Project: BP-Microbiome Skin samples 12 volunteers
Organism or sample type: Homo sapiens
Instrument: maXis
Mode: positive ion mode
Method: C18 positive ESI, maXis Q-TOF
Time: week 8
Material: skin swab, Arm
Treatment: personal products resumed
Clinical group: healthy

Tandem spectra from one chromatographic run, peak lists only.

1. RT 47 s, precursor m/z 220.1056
**major, over 40%** 95.0590 176.1183
**moderate, 10 to 40%** 86.0947 113.0570 132.1100 141.0913 177.1206 177.1360 196.9565 220.1072

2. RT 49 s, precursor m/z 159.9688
**major, over 40%** 97.9700 100.0728 113.9784 131.9744 133.0760 141.9598 152.0472 158.0797 159.9675
**moderate, 10 to 40%** 89.9365

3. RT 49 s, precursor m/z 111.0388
**major, over 40%** 96.0063 99.0122
**moderate, 10 to 40%** 79.0176 86.9694 87.0015 90.0063 97.0277 102.0292

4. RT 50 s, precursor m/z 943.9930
**major, over 40%** 701.4355 943.9966
**moderate, 10 to 40%** 510.9344 648.9174 668.6787 682.9212 721.7347 808.4308 822.7944 879.0010

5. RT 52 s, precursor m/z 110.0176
**major, over 40%** 99.0136
**moderate, 10 to 40%** 87.0010 96.0080 96.9083 98.0097

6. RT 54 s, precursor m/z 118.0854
**major, over 40%** 118.0841
**moderate, 10 to 40%** 99.9475 100.9477

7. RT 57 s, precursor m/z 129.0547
**major, over 40%** 82.0179 111.0809

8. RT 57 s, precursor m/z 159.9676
**major, over 40%** 95.0824 97.9656 100.0768 141.9598 159.9683
**moderate, 10 to 40%** 97.0650 115.0527 125.9837 132.9431 133.1036

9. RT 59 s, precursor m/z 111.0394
**major, over 40%** 87.0028 88.9701 96.0124 99.0144 100.0290
**moderate, 10 to 40%** 90.9461 97.0062
**minor, up to 10%** 99.0552

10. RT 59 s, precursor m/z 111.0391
**major, over 40%** 79.0176 87.0072 96.0043 97.0277 99.0102 100.0131 102.0392 111.0413
**moderate, 10 to 40%** 88.0201 100.9956

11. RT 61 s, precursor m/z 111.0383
**major, over 40%** 88.0223 91.0295 99.0136
**moderate, 10 to 40%** 88.0368 96.0114

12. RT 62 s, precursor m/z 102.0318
**major, over 40%** 88.0200 99.5107
**moderate, 10 to 40%** 85.0263 99.5742 99.7171

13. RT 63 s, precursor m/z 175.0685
**major, over 40%** 126.9562 129.0162 150.9681 159.0816
**moderate, 10 to 40%** 88.9701 141.0582 141.0945 158.9532

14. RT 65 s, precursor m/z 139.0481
**major, over 40%** 102.9681
**moderate, 10 to 40%** 84.9603 93.0434 120.9760 121.0418 121.1006

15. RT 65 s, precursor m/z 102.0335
**major, over 40%** 79.0175 81.0163 88.0221 96.8867 100.0309

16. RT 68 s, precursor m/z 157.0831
**major, over 40%** 101.9207 120.9782 139.0748 143.0936 157.0813

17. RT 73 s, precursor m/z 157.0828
**major, over 40%** 111.0767 113.0210 115.9307 135.9719 157.0810
**moderate, 10 to 40%** 113.0950 141.0912

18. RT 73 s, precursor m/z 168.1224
**major, over 40%** 85.0630 108.9375 116.9690 128.0156 130.9632 133.0852 141.0936 149.0980 149.9634 151.0938

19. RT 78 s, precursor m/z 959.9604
**major, over 40%** 337.1697 540.6755 646.3831 820.9198 841.5009 957.9927 959.9526
**moderate, 10 to 40%** 497.8490 705.0629 821.6718

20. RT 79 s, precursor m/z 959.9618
**major, over 40%** 959.9748
**moderate, 10 to 40%** 471.9063 527.9655 648.9634 667.0609 712.0798 777.7256 834.0898 873.8109 902.6575

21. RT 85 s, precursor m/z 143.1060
**major, over 40%** 83.0472 84.9585 117.9687 125.0977 125.9546 143.1081
**moderate, 10 to 40%** 124.9504

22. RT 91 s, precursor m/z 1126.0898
**major, over 40%** 188.0685 205.0968
**moderate, 10 to 40%** 143.0769 206.0960 227.0790 251.0904 651.6649 922.0139 923.0314 931.9294

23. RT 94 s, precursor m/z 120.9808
**major, over 40%** 84.9585
**moderate, 10 to 40%** 88.0238 102.0131 102.9791

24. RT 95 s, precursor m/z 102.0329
**major, over 40%** 79.4138 88.0200 97.0277 99.5305

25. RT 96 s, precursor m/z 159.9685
**major, over 40%** 95.0852 113.9656 117.0271 141.0888 141.9594 159.9671
**moderate, 10 to 40%** 97.9693 142.0871 142.9581 150.9509

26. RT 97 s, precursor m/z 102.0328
**major, over 40%** 79.0188 84.9567 88.0190 97.0277

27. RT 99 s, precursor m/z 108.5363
**major, over 40%** 86.0043 87.0046 88.0256 89.9609
**moderate, 10 to 40%** 106.0785

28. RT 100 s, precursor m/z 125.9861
**major, over 40%** 92.0145 99.0056 107.0841

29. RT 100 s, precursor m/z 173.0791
**major, over 40%** 112.0740 114.0915 128.0110 128.0267 150.0192 173.0777
**moderate, 10 to 40%** 98.9423

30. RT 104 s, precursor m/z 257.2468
**major, over 40%** 116.0677 133.0828 163.0725 234.0638 239.1505 240.1584 255.0529
**moderate, 10 to 40%** 161.1284 193.0422 201.1719

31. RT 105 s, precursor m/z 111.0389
**major, over 40%** 87.0027 88.0200 96.0079 97.0298 99.0116

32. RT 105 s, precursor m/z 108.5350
**major, over 40%** 98.5111
**moderate, 10 to 40%** 86.0046 87.0025 89.5077 97.3903 97.5159 105.1367

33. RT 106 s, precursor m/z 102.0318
**major, over 40%** 79.0175 88.0210
**moderate, 10 to 40%** 91.0731

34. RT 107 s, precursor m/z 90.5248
**major, over 40%** 79.0193 81.5306 88.0219

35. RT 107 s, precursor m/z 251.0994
**major, over 40%** 85.0318 251.1028
**moderate, 10 to 40%** 101.0575 151.0780 158.9255 169.9390 179.0239 187.8872 201.1240 234.1339

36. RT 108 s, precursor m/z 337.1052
**major, over 40%** 97.1061 101.0596 183.0979 239.1000 276.1234 279.1477 296.9704
**moderate, 10 to 40%** 212.0756 222.1069 298.0368

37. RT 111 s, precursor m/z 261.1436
**major, over 40%** 132.1022 261.1407
**moderate, 10 to 40%** 86.0940 88.9701 115.0720 143.1461 148.9792 159.0987 188.0755 197.1101

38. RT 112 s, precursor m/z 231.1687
**major, over 40%** 231.1704
**moderate, 10 to 40%** 132.1001 157.0815 164.9896 170.1439 188.1163 190.9654 210.1404 213.1075 213.1278

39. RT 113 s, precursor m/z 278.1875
**major, over 40%** 117.0852 166.8076 192.0852 205.0934 223.1095 233.1374 234.1553 278.1905
**moderate, 10 to 40%** 118.0768 276.1565

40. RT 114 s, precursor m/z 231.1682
**major, over 40%** 104.0714 113.9678 132.1046 167.1081 172.1698 185.1723 195.1361 208.9720 213.1423 215.0883

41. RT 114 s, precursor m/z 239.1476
**major, over 40%** 89.0573 111.0411 129.0569 130.0593 137.1149 163.0753 227.0492 239.1513
**moderate, 10 to 40%** 136.1064 214.8930

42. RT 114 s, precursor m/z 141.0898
**major, over 40%** 86.9361 97.0649 124.0211
**moderate, 10 to 40%** 117.9709

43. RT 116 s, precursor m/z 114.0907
**major, over 40%** 114.0907
**moderate, 10 to 40%** 97.0611

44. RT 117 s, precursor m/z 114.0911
**major, over 40%** 114.0906
**moderate, 10 to 40%** 113.9657 114.0251

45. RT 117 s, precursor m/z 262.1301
**major, over 40%** 125.0972 166.0869 192.9817 209.1129 244.8985 262.1336

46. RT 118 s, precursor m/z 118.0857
**major, over 40%** 118.0855
**moderate, 10 to 40%** 100.0768

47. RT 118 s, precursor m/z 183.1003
**major, over 40%** 131.9730 141.9557 159.9680 183.0994
**moderate, 10 to 40%** 97.9703 113.9614 115.9757 125.0623 160.9697 165.0867

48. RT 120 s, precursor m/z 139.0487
**major, over 40%** 102.9686 139.0467
**moderate, 10 to 40%** 93.0415 98.9582 116.9636 120.9738 121.0241 121.0548

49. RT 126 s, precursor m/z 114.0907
**major, over 40%** 114.0909
**moderate, 10 to 40%** 113.0232

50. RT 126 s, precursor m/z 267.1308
**major, over 40%** 267.1310
**moderate, 10 to 40%** 101.0576 159.0685 218.0607 225.0646
**minor, up to 10%** 115.0378 132.1260 244.8922

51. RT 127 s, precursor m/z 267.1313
**major, over 40%** 91.0542 155.0525 267.1335
**moderate, 10 to 40%** 115.0740 120.0834 121.0613 221.0416 226.7647 249.0785 249.1946

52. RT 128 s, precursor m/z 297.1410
**major, over 40%** 297.1382
**moderate, 10 to 40%** 134.0571 144.0989 169.0591 241.1393 251.9576 270.9550 275.0245 290.1109 295.1677

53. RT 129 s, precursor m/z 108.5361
**major, over 40%** 86.0228 87.0047 89.9591
**moderate, 10 to 40%** 90.9461

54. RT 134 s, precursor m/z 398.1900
**major, over 40%** 308.1942 334.1721 398.1931
**moderate, 10 to 40%** 110.0962 158.0822 167.0722 168.0718 228.1258 354.2075 355.1959

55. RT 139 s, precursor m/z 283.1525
**major, over 40%** 91.0504 132.0986 143.0389 158.9682 164.0283 191.1357 193.0755 194.0795 252.1153 283.1518

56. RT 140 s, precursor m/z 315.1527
**major, over 40%** 103.0680 159.0761 177.1035 182.0557 197.0819 223.0679 227.0921 263.0875 299.1327 313.1387

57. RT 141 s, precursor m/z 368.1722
**major, over 40%** 167.0685
**moderate, 10 to 40%** 112.0742 185.0128 202.0867 223.0709 228.1349 320.1605 326.0457 333.1299 349.1005

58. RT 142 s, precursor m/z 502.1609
**major, over 40%** 502.1552
**moderate, 10 to 40%** 79.0565 81.0718 205.0478 207.0640 257.1035 435.1495 483.2885 493.7193 495.6028

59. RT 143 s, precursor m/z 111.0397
**major, over 40%** 88.0238 96.0086 99.0072

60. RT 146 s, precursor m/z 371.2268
**major, over 40%** 86.0948 89.0601 133.0888 173.0998 177.1163 241.0777 259.0788 283.1845 316.1501 371.2283

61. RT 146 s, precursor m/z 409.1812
**major, over 40%** 407.1788 409.1796
**moderate, 10 to 40%** 123.1240 182.1174 209.0784 219.1248 237.0756 276.2029 376.1669 392.1686

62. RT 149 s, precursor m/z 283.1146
**major, over 40%** 146.1032 164.0742 225.1138 283.1167
**moderate, 10 to 40%** 168.0783 177.0690 178.0359 222.1128 243.1283 265.1227

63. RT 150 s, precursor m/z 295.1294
**major, over 40%** 191.0286 194.1488 213.0988 248.1414 251.1441 259.1139 261.1306 277.1948 278.0294 293.0914

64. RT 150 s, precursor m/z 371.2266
**major, over 40%** 133.0865 371.2275
**moderate, 10 to 40%** 89.0594 91.0732 99.0434 177.1136 267.1759 297.1488 314.0542 326.1716

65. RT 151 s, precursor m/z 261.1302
**major, over 40%** 146.0436 147.0348 226.1218 227.1435 234.1160 245.1395
**moderate, 10 to 40%** 183.1008 201.0792 243.1226 243.1596

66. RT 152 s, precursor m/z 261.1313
**major, over 40%** 123.0799 144.0633 146.0409 166.1306 179.1465 187.1117 201.0905 205.0935 227.0015 245.1355

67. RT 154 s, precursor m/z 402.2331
**major, over 40%** 97.1041 210.8614 219.1129 230.0666 240.0169 247.0340 251.0653 262.0726 343.1827 385.2144

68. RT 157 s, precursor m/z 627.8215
**major, over 40%** 110.0713 318.2142 323.0553 383.1157 410.7245 461.7270 482.7687 544.5563 626.2550 627.8165

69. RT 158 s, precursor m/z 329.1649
**major, over 40%** 269.1374 270.1394 329.1674
**moderate, 10 to 40%** 102.0915 107.0463 161.9398 210.0742 225.1393 233.1315 264.0688

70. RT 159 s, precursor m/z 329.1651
**major, over 40%** 149.0578 212.1163 269.1389
**moderate, 10 to 40%** 153.1229 168.8138 176.0706 182.1202 207.0998 245.0448 287.0763

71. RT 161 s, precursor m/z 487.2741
**major, over 40%** 195.0983 255.1290
**moderate, 10 to 40%** 121.0898 166.1228 168.1480 172.1360 187.0708 207.1340 256.1367 309.0643

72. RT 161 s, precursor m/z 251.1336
**major, over 40%** 191.1032
**moderate, 10 to 40%** 107.0514 111.0768 193.0839 210.0050 215.1030 233.0828 233.1313 235.1572 237.0327

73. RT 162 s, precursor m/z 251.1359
**major, over 40%** 191.1042
**moderate, 10 to 40%** 158.0647 167.0669 175.0406 192.1032 193.0672 206.1138 213.1306 215.1349 232.1367

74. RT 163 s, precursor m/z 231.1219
**major, over 40%** 93.0665 111.0788 151.1074 175.1037 177.1034 198.0461 204.0697 213.1110 214.1156
**moderate, 10 to 40%** 214.1535

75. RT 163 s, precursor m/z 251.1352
**major, over 40%** 191.1046 214.1148
**moderate, 10 to 40%** 107.0493 135.1133 182.0798 195.1000 215.1292 222.1454 241.0806 251.1350

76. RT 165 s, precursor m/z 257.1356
**major, over 40%** 257.1361
**moderate, 10 to 40%** 125.0951 133.0486 141.0914 147.0323 151.1124 161.0984 197.0937 221.1541 239.1258

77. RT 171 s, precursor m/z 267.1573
**major, over 40%** 267.1542
**moderate, 10 to 40%** 101.0577 106.0747 153.0591 185.0698 204.0842 207.1028 218.1403 249.1100 263.3232

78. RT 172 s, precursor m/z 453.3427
**major, over 40%** 97.0650 155.0675 181.0493 192.0991 321.1930 360.3477 430.8889 435.3352 436.3355 453.3466

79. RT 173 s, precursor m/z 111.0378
**major, over 40%** 98.5107 99.0092 99.5326 100.0191 107.5167 108.5353

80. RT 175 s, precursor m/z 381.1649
**major, over 40%** 364.1600 381.1669
**moderate, 10 to 40%** 115.1125 121.0387 151.0415 167.0748 207.0668 208.0735 307.2044 363.1597

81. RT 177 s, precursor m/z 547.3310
**major, over 40%** 133.0859 177.1079 181.0464 203.0571 243.1344 283.1842 301.1092 503.3061 505.3016 509.0040

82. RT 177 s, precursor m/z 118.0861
**major, over 40%** 118.0849
**minor, up to 10%** 100.0250

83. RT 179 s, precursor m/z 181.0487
**major, over 40%** 181.0469
**moderate, 10 to 40%** 110.0399 135.0439 141.9520 150.0705 157.9771 159.9661 163.1281 165.0559 177.9827

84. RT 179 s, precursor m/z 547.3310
**major, over 40%** 151.0340 259.1297 315.1714 347.0380 391.1020 525.6517 527.0062 533.2953 545.1993 547.3387

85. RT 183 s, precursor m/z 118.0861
**major, over 40%** 118.0855
**moderate, 10 to 40%** 100.0210

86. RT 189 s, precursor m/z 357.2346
**major, over 40%** 89.0579 133.0846 177.1111 221.1398 340.2073
**moderate, 10 to 40%** 163.0744 199.1252 222.1365 340.7072 348.7296

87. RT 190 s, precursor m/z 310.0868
**major, over 40%** 113.0717 127.0771 147.1189 193.0533 199.0852 202.0724 205.0733 211.0692 263.1042 293.1428

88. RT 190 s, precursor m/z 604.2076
**major, over 40%** 202.1317 205.0818 215.0561 265.1031 305.1309 415.1567 417.1732 495.1819 575.9803 604.2119

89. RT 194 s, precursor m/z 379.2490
**major, over 40%** 133.0835 221.1391 243.1554 248.1382 256.8309 317.1745 321.9698 362.1042 362.2134 370.7361

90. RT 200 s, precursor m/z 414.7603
**major, over 40%** 89.0592 97.0609 102.0652 167.0661 188.1025 221.1596 317.1755 387.1568 397.3064 407.2624

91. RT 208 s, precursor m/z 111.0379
**major, over 40%** 87.0046 97.0238 111.0411
**minor, up to 10%** 77.0089

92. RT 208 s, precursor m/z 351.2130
**major, over 40%** 351.2121
**moderate, 10 to 40%** 203.1336 209.0668 209.0984 225.1122 239.0538 264.0717 293.1901 320.1816 349.1895

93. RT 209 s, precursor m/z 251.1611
**major, over 40%** 95.0833 157.0516 161.1160 175.1116 215.1263 251.1615
**moderate, 10 to 40%** 143.0889 188.0700 233.0008 235.1320

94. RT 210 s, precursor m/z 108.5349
**major, over 40%** 97.5120 98.5105
**moderate, 10 to 40%** 98.9899 99.0215

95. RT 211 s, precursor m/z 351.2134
**major, over 40%** 351.2119
**moderate, 10 to 40%** 168.1041 169.0488 171.1021 217.1634 235.0924 296.1591 310.2012 327.1702 349.1919

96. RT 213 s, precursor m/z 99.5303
**major, over 40%** 79.0175 87.0028 88.0219 89.0263 96.0101 97.0277 97.0492

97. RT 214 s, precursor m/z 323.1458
**major, over 40%** 84.0448 95.0832 175.1483 201.1663 233.1099 284.0647 289.1769 292.0269 305.1413 323.1469

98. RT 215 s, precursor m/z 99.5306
**major, over 40%** 88.0201 97.0258
**minor, up to 10%** 96.0102

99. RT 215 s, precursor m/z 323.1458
**major, over 40%** 217.1926 323.1429
**moderate, 10 to 40%** 91.0523 152.0742 185.1182 265.1745 287.1624 287.2298 316.1995 321.1720

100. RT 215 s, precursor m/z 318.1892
**major, over 40%** 107.0489 151.0854 161.0971 163.1131 227.1289
**moderate, 10 to 40%** 101.0576 133.0613 155.9970 181.0538 299.1532
